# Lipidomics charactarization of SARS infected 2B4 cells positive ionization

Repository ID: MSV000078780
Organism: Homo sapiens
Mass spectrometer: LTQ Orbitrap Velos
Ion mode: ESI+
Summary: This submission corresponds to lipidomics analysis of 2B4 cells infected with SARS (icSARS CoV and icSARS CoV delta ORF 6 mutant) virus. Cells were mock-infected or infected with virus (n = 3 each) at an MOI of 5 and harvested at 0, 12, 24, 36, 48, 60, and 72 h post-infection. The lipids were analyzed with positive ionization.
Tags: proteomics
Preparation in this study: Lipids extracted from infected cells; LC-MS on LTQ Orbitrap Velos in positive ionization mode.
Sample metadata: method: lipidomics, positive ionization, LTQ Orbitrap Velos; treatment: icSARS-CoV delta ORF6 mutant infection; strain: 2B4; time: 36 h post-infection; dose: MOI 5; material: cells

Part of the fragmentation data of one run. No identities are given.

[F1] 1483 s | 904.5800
m/e            Abundance (%)
=============================
887.701        100
286.923        18
886.700        18
844.682        13
341.342        7
287.978        6
635.519        5
843.781        4
385.352        4
648.620        3
353.238        3
397.319        3
485.334        3
626.627        2
265.186        2
605.674        2
644.619        2
874.465        2
755.699        2
309.213        2
875.919        2
640.236        2

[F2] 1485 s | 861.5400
m/e            Abundance (%)
=============================
601.518        100
843.564        43
600.524        36
599.513        23
844.555        10
537.247        9
676.662        8
825.647        6
523.239        6
313.273        5
314.289        4
602.328        4
832.675        4
805.503        3
774.579        3
609.347        3
343.326        3
619.548        3
826.624        3
605.315        3
184.120        3
831.584        2

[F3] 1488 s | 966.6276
m/e            Abundance (%)
=============================
897.613        100
841.557        97
785.579        62
931.619        58
803.456        55
819.487        53
859.556        44
875.551        37
837.554        28
259.136        27
781.500        24
763.472        23
639.462        23
915.572        18
527.377        16
747.406        15
545.288        13
637.503        12
949.724        11
581.379        11
725.445        10
893.570        10

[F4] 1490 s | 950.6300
m/e            Abundance (%)
=============================
933.826        100
932.768        32
690.345        16
915.764        16
890.706        15
821.593        15
765.590        13
894.440        11
803.462        10
417.412        9
942.660        8
475.308        6
476.390        6
764.612        6
914.622        6
820.512        6
859.495        5
729.183        5
747.517        4
920.627        4
906.887        4
904.794        4

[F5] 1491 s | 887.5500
m/e            Abundance (%)
=============================
627.557        100
626.547        24
625.538        15
869.568        10
370.323        3
283.022        3
371.239        2
341.292        2
369.344        2
269.240        2
628.951        2
344.273        2
851.621        2
343.206        2
645.579        1
313.245        1
635.407        1
605.540        1
340.285        1
870.645        1
345.398        1
339.386        1

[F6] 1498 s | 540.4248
m/e            Abundance (%)
=============================
540.431        100
522.467        92
345.268        34
288.235        30
270.246        29
523.426        18
281.137        14
344.255        12
358.200        10
271.253        8
484.346        6
195.075        6
289.261        5
496.509        5
521.517        5
316.273        4
254.235        3
304.263        3
346.251        2
272.228        2
242.184        2
298.270        2

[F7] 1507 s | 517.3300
m/e            Abundance (%)
=============================
460.311        100
461.273        67
459.352        15
404.217        7
405.215        4
403.227        2

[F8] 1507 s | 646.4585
m/e            Abundance (%)
=============================
132.107        100
628.469        81
629.458        64
437.321        28
611.283        28
590.453        24
503.416        18
341.284        11
420.292        11
548.383        10
184.095        9
610.329        9
591.385        9
637.324        9
638.031        8
363.237        8
600.453        8
418.355        8
387.075        8
627.545        8
469.454        6
515.465        6

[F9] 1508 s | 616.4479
m/e            Abundance (%)
=============================
607.572        100
598.528        96
599.442        55
581.412        36
560.304        32
597.631        30
515.441        29
341.350        22
580.276        20
328.327        18
573.426        16
329.309        12
327.290        11
298.270        10
270.338        8
345.278        8
559.380        8
453.419        8
343.229        7
459.372        7
556.281        7
534.356        7

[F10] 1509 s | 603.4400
m/e            Abundance (%)
=============================
265.203        100
319.253        45
263.231        39
585.446        38
346.241        30
321.266        30
529.486        28
547.362        28
341.307        27
320.322        24
266.226        23
345.268        19
528.538        19
264.199        18
315.323        18
314.321        17
163.107        15
339.282        14
247.251        14
586.493        13
459.213        12
267.227        12

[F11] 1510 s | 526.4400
m/e            Abundance (%)
=============================
526.438        100
507.424        85
271.282        54
270.279        43
195.138        26
508.426        20
196.141        17
281.174        6
282.179        6
272.284        4
343.231        3
524.829        3
325.216        3
524.656        3
109.101        2

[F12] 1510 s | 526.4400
m/e            Abundance (%)
=============================
507.457        100
508.439        23
271.259        21
270.259        17
282.152        3
195.082        3
281.136        2
272.266        2

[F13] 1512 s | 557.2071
m/e            Abundance (%)
=============================
540.126        100
183.118        13
339.995        12
297.145        4
501.319        4
538.693        4
270.242        3
540.841        2
298.249        2

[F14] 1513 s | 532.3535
m/e            Abundance (%)
=============================
476.251        100
475.316        22
514.434        19
474.365        17
515.290        15
497.335        9
477.131        7
391.273        5
420.220        5
513.431        3
515.924        3
469.405        3
401.256        3
270.199        3
418.277        3
486.344        3
254.223        3
524.287        3
496.364        3
397.353        2
309.240        2
489.319        2

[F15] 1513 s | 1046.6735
m/e            Abundance (%)
=============================
1028.810       100
1010.662       33
1011.751       30
936.984        27
973.526        26
268.269        25
864.509        22
909.628        21
325.305        20
744.848        19
963.963        18
910.866        18
500.263        17
1003.374       17
1000.667       17
966.943        16
810.653        16
519.450        15
1018.953       13
813.828        13
1032.944       13
1020.455       12

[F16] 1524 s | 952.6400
m/e            Abundance (%)
=============================
823.490        100
767.445        65
766.454        35
822.550        32
805.495        25
711.422        18
917.592        14
879.539        14
710.360        13
749.495        12
861.582        9
804.505        8
765.585        7
748.534        5
821.585        4
709.375        3
878.627        2
692.515        2
935.567        2
934.714        2
693.433        2
656.457        2

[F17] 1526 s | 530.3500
m/e            Abundance (%)
=============================
513.332        100
474.282        73
473.277        44
512.445        27
475.263        20
389.233        17
511.433        6
270.315        4
418.274        3
456.337        3
417.262        3
495.380        2
494.395        2
485.337        2
457.370        2
271.210        2
419.221        2
401.152        2
288.325        2
404.299        1
487.311        1
522.174        1

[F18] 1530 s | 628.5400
m/e            Abundance (%)
=============================
341.280        100
342.281        96
345.250        52
346.245        32
265.203        30
343.292        19
611.433        18
610.311        15
289.219        15
339.263        14
340.275        13
554.498        12
266.249        12
321.235        12
271.191        12
572.469        10
163.087        10
344.284        9
203.118        9
290.200        8
270.253        8
247.185        8

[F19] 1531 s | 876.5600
m/e            Abundance (%)
=============================
858.571        100
577.510        42
859.611        34
601.545        31
691.545        20
840.635        17
820.378        14
603.581        14
789.381        13
841.586        13
842.466        12
616.581        10
184.062        9
594.664        8
602.594        8
614.603        8
664.650        6
655.657        6
605.512        6
341.399        6
659.487        6
575.502        5

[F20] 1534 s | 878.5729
m/e            Abundance (%)
=============================
860.546        100
568.441        49
861.240        31
844.565        26
834.550        24
749.340        23
618.571        21
183.978        20
843.645        19
850.372        18
693.562        17
818.408        17
579.619        16
791.375        15
824.516        15
793.736        14
861.921        14
806.574        14
577.537        13
832.765        13
792.454        13
594.741        12

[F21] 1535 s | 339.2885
m/e            Abundance (%)
=============================
95.085         100
97.101         76
121.101        74
339.291        70
109.101        62
135.117        59
93.070         33
107.085        33
149.132        32
111.117        22
123.117        22
283.169        22
227.106        18
97.065         17
163.148        13
111.080        12
125.096        11
139.112        10
247.242        8
265.159        8
323.200        7
177.164        6

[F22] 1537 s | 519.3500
m/e            Abundance (%)
=============================
389.214        100
388.211        69
445.277        67
463.288        63
407.224        42
519.354        26
444.274        24
406.222        21
462.284        21
387.208        18
333.151        15
332.149        14
419.232        8
331.145        7
501.342        6
483.380        4
437.281        3
402.234        3
145.908        2
228.803        2
395.837        2
317.342        2

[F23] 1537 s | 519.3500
m/e            Abundance (%)
=============================
462.300        100
463.257        41
461.361        16
444.294        13
500.335        7
445.286        5
406.233        5
501.339        3
388.226        3
443.305        2
407.253        2
405.227        2

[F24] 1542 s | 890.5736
m/e            Abundance (%)
=============================
872.685        100
631.503        37
855.561        36
609.589        33
705.608        32
630.556        22
505.338        21
287.000        21
506.264        21
283.001        18
548.553        17
834.569        14
873.630        14
861.590        14
649.416        14
854.773        12
566.530        12
882.384        8
845.132        8
886.496        7
799.564        6
610.571        6

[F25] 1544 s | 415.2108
m/e            Abundance (%)
=============================
119.057        100
295.091        26
397.285        11
277.069        7
126.993        7
133.013        6
359.159        4
279.115        3
247.034        3
91.105         3
151.030        2
259.023        2
117.014        1
144.971        1
379.351        1
396.468        1

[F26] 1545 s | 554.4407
m/e            Abundance (%)
=============================
554.445        100
344.251        52
536.435        51
270.250        37
345.262        32
288.254        32
537.414        8
372.192        6
295.199        5
428.362        4
326.299        3
498.327        2
311.163        2
314.222        1
413.287        1
304.337        1
510.392        1
298.300        1
289.313        1
271.243        1
354.215        1
518.443        1

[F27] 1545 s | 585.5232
m/e            Abundance (%)
=============================
269.202        100
297.127        72
298.148        71
203.144        28
281.242        26
287.181        21
299.248        16
271.183        15
567.413        14
353.286        14
225.232        11
529.309        10
171.061        9
241.065        8
157.018        8
187.177        7
343.266        7
263.205        7
213.073        7
515.388        7
185.093        7
131.009        6

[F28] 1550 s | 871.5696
m/e            Abundance (%)
=============================
283.019        100
184.073        34
611.533        19
589.510        13
375.447        8
250.057        8
269.207        8
550.279        8
476.907        7
827.070        7
313.257        7
128.912        6
128.032        6
190.797        6
157.941        6
107.108        5

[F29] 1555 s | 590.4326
m/e            Abundance (%)
=============================
573.389        100
303.181        24
572.312        21
313.261        17
476.350        16
265.219        14
314.280        13
263.187        13
319.247        11
251.183        11
534.361        10
253.295        8
449.381        8
515.464        8
530.259        8
555.392        6
516.447        6
266.193        5
135.107        5
420.376        5
339.316        5
321.319        5

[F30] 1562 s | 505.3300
m/e            Abundance (%)
=============================
449.239        100
448.284        63
469.247        17
447.305        7
393.205        6
392.198        6
449.942        5
461.302        3
405.231        2
487.387        2
404.236        2
391.238        2
460.303        1

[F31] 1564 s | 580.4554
m/e            Abundance (%)
=============================
270.251        100
562.458        25
337.168        6
563.482        3
271.268        2
266.232        2
524.411        2
281.096        2
265.240        1
237.045        1
371.104        1
267.216        1

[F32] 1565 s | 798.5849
m/e            Abundance (%)
=============================
599.539        100
780.550        63
460.229        57
459.239        55
613.598        46
657.576        12
184.056        11
781.586        11
407.296        6
461.282        5
409.298        4
763.537        3
340.180        3
742.525        3
762.562        3
339.312        3
600.404        3
558.418        2
782.447        2
441.305        2
435.288        2
639.553        2

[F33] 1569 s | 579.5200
m/e            Abundance (%)
=============================
270.235        100
562.438        29
579.517        27
266.203        7
337.152        7
265.225        5
240.281        4
267.280        4
239.255        3
237.165        2
271.061        2
281.077        2
241.217        2
523.451        2
561.417        2
322.314        2
505.607        1
248.255        1
524.376        1
321.267        1
135.135        1

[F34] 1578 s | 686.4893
m/e            Abundance (%)
=============================
228.155        100
669.482        53
459.264        27
403.191        16
175.084        8
193.104        7
613.410        5
347.171        5
211.103        4
427.238        2
630.509        2
668.492        2
651.534        2
459.920        1
210.163        1

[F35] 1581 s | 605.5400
m/e            Abundance (%)
=============================
605.538        100
265.222        79
266.216        63
267.216        19
247.211        17
322.257        17
321.257        16
530.512        15
248.198        13
531.524        12
135.039        7
149.073        6
323.269        6
151.106        5
165.101        4
548.526        4
163.105        4
549.439        4
587.439        4
249.216        3
137.062        3
136.032        3

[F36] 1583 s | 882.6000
m/e            Abundance (%)
=============================
864.601        100
622.535        74
283.068        25
623.519        21
286.936        21
865.705        14
854.648        13
621.567        11
600.700        11
577.484        10
764.813        9
601.585        8
184.104        7
697.692        7
846.627        7
847.534        7
743.730        6
311.307        5
875.280        5
823.624        5
669.618        5
287.926        4

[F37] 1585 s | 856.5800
m/e            Abundance (%)
=============================
838.611        100
839.523        34
657.582        29
183.967        28
671.647        25
820.565        21
577.642        17
821.555        16
259.127        16
328.320        15
828.644        13
321.162        11
281.001        10
769.580        10
283.013        10
597.564        9
837.827        9
796.526        8
715.621        8
599.573        7
801.522        7
800.515        7

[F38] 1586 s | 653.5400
m/e            Abundance (%)
=============================
367.335        100
341.308        75
342.308        65
635.526        26
369.290        25
597.408        23
343.300        21
185.100        19
171.078        18
368.264        16
184.059        16
159.111        15
201.125        15
267.237        15
213.136        14
339.339        14
199.171        13
371.290        13
157.069        12
145.047        12
187.163        11
269.224        10

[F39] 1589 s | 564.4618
m/e            Abundance (%)
=============================
270.246        100
546.460        48
321.173        21
547.424        4
271.234        3
288.242        2
265.093        1
382.319        1

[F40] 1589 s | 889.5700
m/e            Abundance (%)
=============================
629.543        100
628.561        30
627.522        20
871.623        10
342.286        4
872.566        4
343.221        4
341.376        3
344.199        3
860.542        2
630.379        2
345.296        2
269.209        2
270.258        1
505.267        1
584.349        1
854.119        1

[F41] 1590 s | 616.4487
m/e            Abundance (%)
=============================
598.334        100
345.256        51
327.237        40
599.358        38
359.249        29
328.268        26
607.550        26
346.202        18
560.331        17
581.416        17
529.446        17
289.197        16
313.286        16
541.510        14
339.271        14
341.368        13
253.176        12
239.236        11
191.090        11
542.497        11
285.120        10
460.323        10

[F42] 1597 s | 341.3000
m/e            Abundance (%)
=============================
285.202        100
284.174        86
267.237        29
177.102        17
95.082         15
97.102         14
109.096        12
81.090         11
123.088        11
164.106        10
111.107        8
249.234        7
137.081        7
83.113         7
265.236        6
266.238        6
323.244        6
178.086        5
165.095        5
151.116        4
248.223        4
325.171        3

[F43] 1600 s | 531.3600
m/e            Abundance (%)
=============================
457.286        100
401.223        68
418.221        21
419.191        20
325.156        17
475.255        16
419.233        14
345.161        9
269.093        8
513.349        8
362.159        7
119.085        6
417.218        6
474.284        5
363.164        4
213.031        3
475.315        3
361.156        3
133.064        1

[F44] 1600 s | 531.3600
m/e            Abundance (%)
=============================
513.348        100
475.297        23
474.359        21
457.343        10
514.092        5
473.379        3
325.165        2
419.249        2
418.269        2
475.962        1

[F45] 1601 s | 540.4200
m/e            Abundance (%)
=============================
540.420        100
270.279        66
484.363        20
521.439        20
271.282        14
522.408        11
288.289        9
358.222        5
195.138        5
296.194        4
357.246        3
295.190        3
281.174        3
289.293        2
344.279        2
272.285        2
466.354        2
316.285        2
356.242        2
339.235        2
340.211        2
115.075        2

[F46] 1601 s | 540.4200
m/e            Abundance (%)
=============================
522.450        100
270.260        85
484.377        67
521.488        60
271.261        27
288.284        19
523.432        15
358.233        9
344.280        8
281.162        8
466.378        7
316.264        6
272.242        6
289.278        4
296.182        4
345.283        4
496.459        3
357.252        3
298.280        3
494.439        3
195.180        3
295.160        3

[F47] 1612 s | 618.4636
m/e            Abundance (%)
=============================
600.521        100
531.357        65
601.422        46
599.761        18
583.462        13
562.357        12
363.181        10
489.421        9
545.435        8
582.480        8
476.284        8
315.250        7
341.244        7
277.190        6
316.241        6
342.312        6
337.317        5
455.313        5
543.611        5
184.063        5
572.348        4
558.400        4

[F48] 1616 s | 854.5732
m/e            Abundance (%)
=============================
836.633        100
655.604        89
837.583        30
544.316        27
184.032        27
259.166        27
669.594        23
794.622        19
819.716        19
628.644        14
835.731        12
818.756        12
627.685        10
577.584        10
799.480        9
756.654        9
845.775        8
579.515        8
713.626        8
795.641        7
338.374        7
570.372        6

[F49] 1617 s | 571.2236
m/e            Abundance (%)
=============================
554.046        100
197.124        17
515.302        15
339.953        11
552.442        7
562.783        7
514.342        4
554.721        3
535.382        2
459.284        2
311.277        2
298.277        2
270.254        2
497.352        1
529.454        1
299.216        1

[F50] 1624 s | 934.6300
m/e            Abundance (%)
=============================
674.511        100
916.628        29
673.677        18
283.002        14
905.666        10
676.636        9
652.545        7
878.619        7
917.587        5
899.615        5
692.527        5
675.675        5
898.669        4
605.609        4
749.559        4
888.603        3
787.637        3
874.562        3
805.601        3
286.932        3
467.384        2
783.261        2

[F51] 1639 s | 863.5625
m/e            Abundance (%)
=============================
678.568        100
845.662        43
603.568        28
652.598        26
677.792        9
511.436        9
827.598        8
510.440        8
834.736        6
611.405        6
819.598        6
846.655        6
817.667        5
564.523        5
539.313        4
651.687        4
828.790        4
604.587        3
835.718        3
804.567        3
653.353        3
583.389        3

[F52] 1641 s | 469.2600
m/e            Abundance (%)
=============================
433.286        100
399.165        44
413.243        7
451.336        5
434.472        2
452.340        2
367.220        1
316.352        1
363.264        1

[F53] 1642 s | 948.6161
m/e            Abundance (%)
=============================
819.467        100
931.705        42
930.709        33
801.484        31
913.649        28
857.647        26
875.621        22
763.377        21
527.344        12
688.706        12
629.632        12
545.373        9
892.609        8
653.413        7
905.310        7
489.429        5
471.304        5
597.436        5
583.380        5
745.400        5
912.525        5
644.544        5

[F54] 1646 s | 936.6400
m/e            Abundance (%)
=============================
751.440        100
750.441        56
676.549        28
695.390        27
733.435        25
807.499        24
901.737        20
694.433        19
732.457        14
806.661        13
789.525        13
845.553        12
863.364        8
749.296        8
282.963        7
675.582        5
693.347        5
529.305        5
638.319        5
654.668        4
639.368        4
677.382        4

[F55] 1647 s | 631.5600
m/e            Abundance (%)
=============================
346.283        100
345.279        69
290.230        25
289.230        24
267.248        22
556.562        22
342.299        22
347.279        20
268.252        20
163.087        18
272.220        16
271.219        16
341.299        15
189.126        12
328.276        11
574.570        11
145.053        10
175.120        10
164.113        10
161.118        10
343.296        10
575.442        10

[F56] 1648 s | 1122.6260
m/e            Abundance (%)
=============================
857.435        100
573.392        21
1105.700       18
989.475        13
289.104        10
909.528        8
1007.543       8
741.445        8
759.355        7
1104.921       5
475.220        4
609.363        4
873.415        4
817.413        2
891.454        2
327.172        2
493.277        2
777.514        2
457.323        2
1087.860       1
858.349        1
625.283        1

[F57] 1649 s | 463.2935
m/e            Abundance (%)
=============================
427.298        100
363.196        74
445.318        17
407.252        9
433.282        9
427.957        5
196.968        3
446.276        2
444.457        2
435.315        2
327.223        2
381.269        1
409.376        1

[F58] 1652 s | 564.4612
m/e            Abundance (%)
=============================
564.456        100
270.235        61
546.457        36
321.174        16
458.194        4
547.422        3
382.213        3
508.416        2
271.259        2
398.147        1
249.078        1
457.200        1
250.056        1
332.267        1
232.053        1
231.028        1
171.132        1
265.125        1
380.231        1
213.079        1
272.240        1
288.347        1

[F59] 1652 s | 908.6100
m/e            Abundance (%)
=============================
648.506        100
650.572        74
879.603        26
890.747        23
628.463        18
283.030        14
647.639        13
891.665        13
626.723        12
281.058        12
873.549        12
287.046        11
748.609        9
664.070        9
852.594        9
401.133        8
649.510        8
872.665        8
712.617        7
665.669        7
849.639        7
878.436        6

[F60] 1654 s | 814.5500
m/e            Abundance (%)
=============================
629.534        100
628.607        16
627.540        11
796.561        8
630.276        5
603.528        4
184.001        3
594.377        3
778.534        1
342.284        1

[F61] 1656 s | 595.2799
m/e            Abundance (%)
=============================
578.240        100
239.159        37
321.975        25
577.615        13
539.305        5
576.583        2
371.044        2
538.536        2
221.163        1
184.102        1
356.930        1

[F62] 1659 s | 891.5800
m/e            Abundance (%)
=============================
631.551        100
873.635        36
630.555        31
629.495        30
706.605        10
862.722        10
505.244        9
539.373        8
611.468        7
874.631        7
855.661        5
346.303        5
831.570        5
856.568        5
632.447        4
651.645        4
555.500        4
507.270        3
791.683        3
585.431        3
835.569        3
819.593        3

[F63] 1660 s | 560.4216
m/e            Abundance (%)
=============================
542.393        100
504.366        57
543.364        33
500.401        14
514.425        14
251.123        11
524.372        10
530.447        8
525.377        8
522.472        7
486.374        7
417.326        7
458.349        7
279.229        6
397.370        6
239.182        5
235.156        5
473.332        5
301.208        5
270.208        4
503.554        4
550.935        4
